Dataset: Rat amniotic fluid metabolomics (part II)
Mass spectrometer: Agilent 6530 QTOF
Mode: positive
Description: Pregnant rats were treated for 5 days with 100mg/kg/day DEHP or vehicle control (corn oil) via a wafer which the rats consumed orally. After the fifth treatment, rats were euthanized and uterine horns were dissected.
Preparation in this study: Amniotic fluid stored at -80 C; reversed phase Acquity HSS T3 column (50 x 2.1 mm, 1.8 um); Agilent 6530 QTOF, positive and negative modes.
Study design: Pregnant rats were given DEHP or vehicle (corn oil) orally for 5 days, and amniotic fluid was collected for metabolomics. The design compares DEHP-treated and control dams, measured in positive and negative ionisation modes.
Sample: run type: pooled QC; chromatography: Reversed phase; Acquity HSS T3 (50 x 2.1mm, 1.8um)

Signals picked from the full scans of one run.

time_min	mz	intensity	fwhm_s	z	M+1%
24.34	872.541	1.4e4	5	1	58
24.34	862.510	1.3e4	7	1	51
24.34	804.554	3.1e5	5	1	47
24.34	782.571	2.0e5	5	1	47
24.34	410.763	1.2e5	5	2	47
24.34	411.264	5.7e4	5	2	29
24.34	805.050	1.9e4	3	-	-
24.34	801.541	1.7e4	4	2	97
24.35	478.330	1.7e4	7	-	-
24.39	560.503	1.2e4	4	1	40
24.39	758.571	1.1e5	5	1	46
24.40	780.553	2.1e5	5	1	46
24.40	398.762	7.6e4	5	2	46
24.40	848.539	1.2e4	6	1	57
24.47	830.568	8.1e4	5	1	51
24.47	808.585	3.8e4	6	1	48
24.47	423.770	3.0e4	4	2	53
24.51	431.386	1.9e4	4	1	24
24.52	452.364	4.0e4	4	1	32
24.52	430.380	3.7e4	4	-	-
24.52	429.373	2.9e4	4	-	-
24.52	748.530	2.1e4	4	1	50
24.52	393.742	1.7e4	4	2	50
24.59	753.592	1.6e5	4	1	47
24.59	806.569	7.7e4	5	1	50
24.59	731.609	5.5e4	4	1	45
24.59	385.282	4.4e4	4	2	50
24.60	369.353	9.8e4	4	1	28
24.60	851.711	3.9e4	14	1	61
24.60	784.586	3.3e4	8	1	57
24.60	411.770	2.3e4	4	2	47
24.60	562.519	2.3e4	3	1	43
24.60	740.558	2.0e4	4	1	50
24.60	827.710	1.7e4	7	1	58
24.60	423.771	1.7e4	4	2	50
24.60	799.678	1.6e4	11	1	51
24.61	724.529	4.0e4	3	1	47
24.61	788.558	3.5e4	4	1	52
24.61	381.742	3.0e4	3	2	48
24.61	766.573	1.6e4	3	1	46
